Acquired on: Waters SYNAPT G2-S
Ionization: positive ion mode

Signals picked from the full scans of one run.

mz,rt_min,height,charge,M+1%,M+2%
656.314,7.33,3.1e3,-,-,-
130.967,7.33,2.8e3,-,-,-
782.385,7.33,2.2e3,-,-,-
718.366,7.33,2.2e3,-,-,-
497.253,7.33,1.8e3,-,-,-
102.013,7.33,1.5e3,-,-,-
836.404,7.41,3.2e3,-,-,-
772.354,7.41,2.9e3,-,-,-
673.333,7.41,2.4e3,-,-,-
715.326,7.41,2.4e3,-,-,-
728.358,7.41,2.0e3,-,-,-
656.328,7.41,1.8e3,-,-,-
371.226,7.47,8.9e3,-,-,-
574.490,7.47,8.3e3,-,-,-
632.315,7.47,3.8e3,-,-,-
640.813,7.47,3.5e3,-,-,-
830.381,7.47,2.5e3,-,-,-
843.411,7.47,2.5e3,-,-,-
729.352,7.47,1.9e3,-,-,-
629.822,7.53,8.4e3,2,114,-
671.326,7.53,2.7e3,-,-,-
693.077,7.62,7.6e3,-,-,-
606.443,7.62,7.1e3,-,-,-
719.354,7.62,5.6e3,-,-,-
681.326,7.62,5.1e3,-,-,-
606.693,7.62,5.1e3,-,-,-
631.314,7.62,4.3e3,-,-,-
693.220,7.62,3.9e3,-,-,-
139.988,7.62,1.9e3,-,-,-
695.497,7.68,1.2e4,-,-,-
641.315,7.68,8.8e3,-,-,-
707.502,7.68,7.8e3,-,-,-
707.353,7.68,7.5e3,-,-,-
642.762,7.68,7.1e3,-,-,-
679.920,7.68,7.1e3,-,-,-
676.631,7.68,7.0e3,-,-,-
612.311,7.68,6.0e3,-,-,-
635.324,7.68,5.7e3,-,-,-
668.623,7.68,5.6e3,-,-,-
694.345,7.68,5.4e3,-,-,-
682.019,7.68,5.3e3,-,-,-
576.047,7.68,5.0e3,-,-,-
702.353,7.68,4.5e3,-,-,-
619.564,7.68,4.5e3,-,-,-
617.311,7.68,3.9e3,-,-,-
816.413,7.68,3.6e3,-,-,-
525.271,7.68,3.5e3,-,-,-
595.294,7.68,3.0e3,-,-,-
801.379,7.68,3.0e3,-,-,-
782.398,7.77,1.0e4,3,128,-
619.440,7.77,8.9e3,-,-,-
621.941,7.77,8.5e3,-,-,-
574.689,7.77,5.4e3,-,-,-
710.932,7.77,5.2e3,-,-,-
779.377,7.77,5.1e3,-,-,-
810.909,7.77,5.1e3,2,49,-
680.757,7.77,4.9e3,-,-,-
601.313,7.77,4.8e3,-,-,-
575.309,7.77,4.3e3,-,-,-
562.290,7.77,3.9e3,-,-,-
585.305,7.77,3.2e3,-,-,-
587.737,7.77,3.0e3,3,111,-
587.850,7.77,3.0e3,-,-,-
706.354,7.77,2.9e3,-,-,-
769.381,7.77,2.9e3,-,-,-
693.349,7.77,2.8e3,-,-,-
818.413,7.77,2.6e3,-,-,-
848.395,7.83,6.8e3,1,34,-
606.570,7.83,6.8e3,-,-,-
495.252,7.83,5.7e3,-,-,-
692.794,7.83,5.2e3,-,-,-
684.341,7.83,4.4e3,-,-,-
658.324,7.83,2.7e3,-,-,-
689.602,7.91,1.2e4,-,-,-
642.476,7.91,1.2e4,-,-,-
546.453,7.91,9.8e3,-,-,-
551.453,7.91,9.4e3,-,-,-
642.190,7.91,9.4e3,-,-,-
771.565,7.91,8.6e3,-,-,-
679.559,7.91,8.4e3,-,-,-
792.906,7.91,8.4e3,-,-,-
642.618,7.91,8.2e3,-,-,-
676.346,7.91,7.6e3,-,-,-
680.906,7.91,7.2e3,-,-,-
576.172,7.91,6.7e3,-,-,-
658.337,7.91,6.6e3,-,-,-
660.342,7.91,6.6e3,-,-,-
689.852,7.91,6.0e3,-,-,-
717.362,7.91,5.9e3,-,-,-
707.787,7.91,5.9e3,-,-,-
548.287,7.91,5.4e3,-,-,-
585.294,7.91,4.7e3,-,-,-
603.312,7.91,4.6e3,-,-,-
749.380,7.91,4.5e3,-,-,-
715.358,7.91,4.2e3,-,-,-
703.347,7.91,4.1e3,-,-,-
532.272,7.91,3.8e3,-,-,-
798.395,7.91,3.7e3,-,-,-
596.305,7.91,3.7e3,-,-,-
757.368,7.91,3.6e3,-,-,-
636.315,7.91,3.4e3,-,-,-
699.343,7.91,3.3e3,-,-,-
697.636,7.91,2.8e3,-,-,-
764.370,7.91,2.6e3,-,-,-
593.054,7.97,1.3e4,-,-,-
587.177,7.97,1.2e4,-,-,-
642.331,7.97,1.2e4,-,-,-
551.285,7.97,1.1e4,1,35,-
694.637,7.97,1.1e4,1,50,-
668.345,7.97,1.0e4,-,-,-
592.804,7.97,9.6e3,2,80,-
661.542,7.97,9.2e3,-,-,-
618.939,7.97,9.2e3,-,-,-
670.630,7.97,9.1e3,1,40,-
782.899,7.97,8.9e3,-,-,-
587.051,7.97,8.3e3,-,-,-
707.645,7.97,7.9e3,-,-,-
592.178,7.97,7.9e3,-,-,-
661.140,7.97,7.1e3,-,-,-
697.356,7.97,6.8e3,-,-,-
722.862,7.97,6.8e3,2,110,-
703.355,7.97,6.7e3,-,-,-
592.304,7.97,6.7e3,-,-,-
661.743,7.97,6.5e3,-,-,-
566.174,7.97,6.4e3,-,-,-
790.069,7.97,6.2e3,3,98,-
578.922,7.97,6.1e3,-,-,-
592.052,7.97,6.0e3,-,-,-
810.741,7.97,5.6e3,3,89,-
682.185,7.97,5.4e3,-,-,-
618.813,7.97,5.4e3,-,-,-
789.895,7.97,5.4e3,3,136,-
641.324,7.97,5.2e3,-,-,-
783.069,7.97,5.1e3,-,-,-
705.643,7.97,5.1e3,-,-,-
648.321,7.97,4.9e3,-,-,-
681.333,7.97,4.9e3,1,69,-
699.641,7.97,4.8e3,-,-,-
683.352,7.97,4.8e3,-,-,-
707.210,7.97,3.7e3,-,-,-
705.353,7.97,3.6e3,-,-,-
832.078,7.97,3.6e3,-,-,-
652.334,7.97,3.3e3,-,-,-
697.650,7.97,3.2e3,-,-,-
681.203,8.04,5.5e3,-,-,-
718.362,8.04,5.4e3,-,-,-
610.309,8.04,5.4e3,-,-,-
536.284,8.04,4.3e3,-,-,-
709.360,8.04,3.3e3,-,-,-
660.327,8.04,3.0e3,-,-,-
831.910,8.04,3.0e3,-,-,-
565.920,8.12,1.1e4,-,-,-
565.796,8.12,1.1e4,2,44,-
646.766,8.12,1.1e4,-,-,-
677.778,8.12,8.7e3,-,-,-
646.622,8.12,8.6e3,-,-,-
681.060,8.12,7.2e3,-,-,-
646.478,8.12,6.9e3,-,-,-
790.392,8.12,5.7e3,-,-,-
701.361,8.12,4.4e3,-,-,-
822.406,8.12,4.2e3,-,-,-
645.324,8.12,4.0e3,-,-,-
656.311,8.12,3.7e3,-,-,-
735.354,8.12,2.6e3,-,-,-
713.641,8.12,2.4e3,-,-,-
677.347,8.18,1.2e4,-,-,-
279.092,8.18,9.8e3,-,-,-
793.575,8.18,8.0e3,-,-,-
687.349,8.18,7.6e3,-,-,-
789.375,8.18,6.8e3,-,-,-
776.373,8.18,4.5e3,1,62,-
641.655,8.18,3.5e3,-,-,-
630.328,8.18,3.4e3,-,-,-
815.387,8.18,2.9e3,-,-,-
682.923,8.18,2.8e3,-,-,-
755.365,8.27,7.6e3,-,-,-
683.343,8.27,4.2e3,-,-,-
726.354,8.27,3.8e3,-,-,-
673.342,8.27,3.1e3,-,-,-
703.369,8.27,2.7e3,-,-,-
133.061,8.27,2.2e3,-,-,-
492.257,8.33,6.5e3,2,70,-
624.319,8.33,6.2e3,-,-,-
706.358,8.33,4.4e3,-,-,-
672.367,8.33,3.5e3,-,-,-
668.336,8.33,3.2e3,-,-,-
697.331,8.33,2.4e3,-,-,-
841.103,8.41,1.1e4,3,120,-
637.325,8.41,6.3e3,-,-,-
687.340,8.41,5.9e3,-,-,-
848.432,8.41,4.3e3,3,101,-
653.312,8.41,4.2e3,-,-,-
190.933,8.41,4.2e3,-,-,-
636.826,8.41,3.4e3,-,-,-
770.361,8.41,3.2e3,-,-,-
649.330,8.41,3.1e3,-,-,-
833.414,8.41,2.3e3,-,-,-
713.350,8.47,7.0e3,-,-,-
720.357,8.47,6.8e3,-,-,-
552.289,8.47,4.7e3,-,-,-
642.320,8.47,4.3e3,-,-,-
672.336,8.47,3.6e3,-,-,-
618.316,8.47,3.3e3,-,-,-
775.391,8.47,2.9e3,-,-,-
682.345,8.47,2.7e3,-,-,-
761.364,8.47,2.5e3,-,-,-
708.360,8.47,2.3e3,-,-,-
752.380,8.53,3.4e3,-,-,-
730.365,8.53,3.3e3,-,-,-
594.300,8.53,3.2e3,-,-,-
740.362,8.53,2.9e3,-,-,-
809.391,8.53,2.7e3,-,-,-
574.283,8.53,2.7e3,-,-,-
710.336,8.53,2.4e3,-,-,-
828.379,8.53,2.3e3,-,-,-
813.398,8.53,2.3e3,-,-,-
696.337,8.53,2.2e3,-,-,-
214.917,8.53,1.9e3,-,-,-
747.699,8.62,4.7e3,-,-,-
817.401,8.62,4.7e3,-,-,-
818.409,8.62,4.4e3,-,-,-
672.859,8.62,3.9e3,-,-,-
688.340,8.62,3.6e3,-,-,-
839.392,8.62,3.2e3,-,-,-
760.354,8.62,2.5e3,-,-,-
650.326,8.62,2.4e3,-,-,-
800.394,8.62,2.3e3,-,-,-
835.421,8.62,2.1e3,-,-,-
280.095,8.62,1.7e3,-,-,-
784.386,8.68,1.0e4,3,103,-
821.392,8.68,6.9e3,-,-,-
654.325,8.68,6.4e3,-,-,-
545.271,8.68,6.3e3,-,-,-
726.334,8.68,3.9e3,-,-,-
844.406,8.68,3.9e3,-,-,-
680.325,8.68,3.3e3,-,-,-
791.367,8.68,3.1e3,-,-,-
584.293,8.68,2.7e3,-,-,-
812.389,8.68,2.3e3,-,-,-
632.307,8.68,2.1e3,-,-,-
140.069,8.68,2.1e3,-,-,-
670.321,8.68,2.1e3,-,-,-
786.390,8.76,7.0e3,-,-,-
808.385,8.76,3.9e3,-,-,-
229.141,8.76,3.5e3,-,-,-
782.386,8.76,3.2e3,-,-,-
827.400,8.76,3.2e3,-,-,-
740.347,8.76,2.7e3,-,-,-
761.397,8.76,2.4e3,-,-,-
621.322,8.76,2.1e3,-,-,-
666.322,8.83,4.8e3,-,-,-
624.818,8.83,4.2e3,-,-,-
834.406,8.83,3.6e3,-,-,-
797.390,8.83,3.2e3,-,-,-
846.416,8.83,3.2e3,-,-,-
848.415,8.83,2.8e3,-,-,-
751.372,8.83,2.6e3,-,-,-
662.348,8.83,2.6e3,-,-,-
789.363,8.83,2.6e3,-,-,-
835.386,8.83,2.5e3,-,-,-
753.383,8.83,2.5e3,-,-,-
770.380,8.83,2.4e3,-,-,-
610.310,8.83,2.0e3,-,-,-
806.415,8.83,2.0e3,-,-,-
826.411,8.91,4.3e3,-,-,-
794.404,8.91,3.1e3,-,-,-
668.313,8.91,3.1e3,-,-,-
804.395,8.91,2.8e3,-,-,-
724.346,8.91,2.7e3,-,-,-
821.369,8.91,2.2e3,-,-,-
739.354,8.91,2.2e3,-,-,-
843.387,8.91,2.2e3,-,-,-
814.386,8.91,2.1e3,-,-,-
273.166,8.97,1.1e4,-,-,-
794.386,8.97,5.9e3,-,-,-
722.022,8.97,5.8e3,-,-,-
774.377,8.97,3.8e3,-,-,-
712.358,8.97,3.1e3,-,-,-
845.410,8.97,2.9e3,-,-,-
675.341,8.97,2.9e3,-,-,-
847.396,8.97,2.7e3,-,-,-
717.335,8.97,2.5e3,-,-,-
620.303,8.97,2.3e3,-,-,-
733.357,9.03,4.5e3,-,-,-
799.391,9.03,4.2e3,-,-,-
607.305,9.03,3.7e3,-,-,-
720.366,9.03,2.6e3,-,-,-
677.341,9.03,2.3e3,-,-,-
805.371,9.03,2.2e3,-,-,-
746.348,9.03,2.1e3,-,-,-
740.380,9.03,1.7e3,-,-,-
673.357,9.12,7.4e3,-,-,-
754.361,9.12,5.9e3,-,-,-
532.439,9.12,5.2e3,-,-,-
532.272,9.12,4.0e3,3,123,-
750.866,9.12,3.0e3,-,-,-
649.344,9.12,2.5e3,-,-,-
742.350,9.12,2.3e3,-,-,-
798.416,9.12,2.2e3,-,-,-
823.389,9.18,8.0e3,-,-,-
750.393,9.18,7.8e3,-,-,-
795.398,9.18,4.4e3,1,75,-
638.727,9.18,4.3e3,-,-,-
638.925,9.18,3.5e3,-,-,-
756.366,9.18,3.3e3,-,-,-
825.416,9.18,3.1e3,-,-,-
664.331,9.18,3.0e3,-,-,-
645.336,9.18,2.9e3,-,-,-
809.399,9.18,2.9e3,-,-,-
819.381,9.18,2.4e3,-,-,-
708.343,9.18,2.3e3,-,-,-
631.329,9.26,9.3e3,-,-,-
655.318,9.26,5.1e3,-,-,-
732.360,9.26,3.3e3,-,-,-
790.370,9.26,3.0e3,-,-,-
747.368,9.26,2.3e3,-,-,-
605.319,9.26,1.9e3,-,-,-
765.382,9.32,3.8e3,-,-,-
722.376,9.32,2.7e3,-,-,-
774.345,9.41,9.9e3,-,-,-
763.352,9.41,5.9e3,2,99,-
739.368,9.41,3.5e3,-,-,-
624.318,9.41,3.4e3,-,-,-
681.360,9.41,2.7e3,-,-,-
711.352,9.47,4.3e3,2,58,-
297.057,9.53,7.3e3,-,-,-
690.345,9.53,5.6e3,-,-,-
791.385,9.53,4.4e3,-,-,-
771.387,9.53,4.2e3,-,-,-
154.983,9.53,4.0e3,-,-,-
778.386,9.53,3.7e3,-,-,-
737.369,9.61,8.2e3,-,-,-
797.413,9.61,4.9e3,-,-,-
812.414,9.68,9.1e3,-,-,-
769.621,9.76,1.3e4,-,-,-
807.389,9.83,1.2e4,-,-,-
781.150,9.83,1.2e4,-,-,-
798.385,9.83,1.2e4,-,-,-
671.762,9.83,1.1e4,-,-,-
842.102,9.83,1.1e4,-,-,-
800.143,9.83,1.1e4,-,-,-
818.393,9.83,1.0e4,-,-,-
836.409,9.83,9.9e3,-,-,-
806.393,9.83,9.4e3,-,-,-
798.429,9.83,9.4e3,-,-,-
815.387,9.83,8.0e3,-,-,-
834.991,9.92,1.3e4,-,-,-
726.159,9.92,1.3e4,-,-,-
755.748,9.92,1.2e4,-,-,-
783.871,9.92,1.2e4,2,80,-
834.406,9.92,1.1e4,-,-,-
799.903,9.98,1.3e4,-,-,-
801.906,9.98,1.3e4,-,-,-
841.997,9.98,1.2e4,-,-,-
834.252,9.98,1.2e4,-,-,-
768.372,9.98,8.3e3,-,-,-
793.141,9.98,8.2e3,-,-,-
822.400,9.98,7.9e3,-,-,-
825.401,9.98,7.4e3,-,-,-
809.389,10.05,1.2e4,-,-,-
825.747,10.05,8.9e3,-,-,-
827.402,10.05,8.1e3,-,-,-
837.407,10.14,8.6e3,-,-,-
818.055,10.20,1.2e4,-,-,-
818.143,10.20,9.1e3,-,-,-
846.935,10.35,1.1e4,-,-,-
827.793,10.44,1.2e4,-,-,-
824.836,10.44,1.0e4,-,-,-
792.593,10.44,9.0e3,-,-,-
848.283,10.44,7.6e3,3,242,-
814.867,10.44,6.8e3,-,-,-
791.926,10.50,1.3e4,-,-,-
827.835,10.50,1.2e4,-,-,-
826.877,10.50,1.2e4,-,-,-
827.618,10.50,1.1e4,-,-,-
826.227,10.50,1.1e4,-,-,-
826.749,10.50,9.8e3,1,72,-
848.208,10.50,9.0e3,-,-,-
826.180,10.50,8.6e3,-,-,-
813.340,10.50,8.5e3,-,-,-
849.547,10.50,8.2e3,3,91,-
792.471,10.50,7.7e3,-,-,-
848.424,10.57,1.2e4,-,-,-
814.741,10.57,1.1e4,-,-,-
827.144,10.57,1.1e4,-,-,-
792.552,10.57,1.1e4,-,-,-
826.835,10.57,1.0e4,-,-,-
826.792,10.57,9.0e3,-,-,-
793.387,10.57,8.9e3,-,-,-
848.063,10.57,8.1e3,-,-,-
796.395,10.57,8.1e3,-,-,-
760.969,10.57,8.0e3,-,-,-
849.069,10.57,7.5e3,-,-,-
830.149,10.57,7.0e3,-,-,-
805.330,10.57,6.5e3,-,-,-
797.936,10.57,5.8e3,-,-,-
830.006,10.57,5.8e3,-,-,-
827.666,10.65,1.2e4,-,-,-
827.747,10.65,1.1e4,1,78,-
827.227,10.65,9.9e3,-,-,-
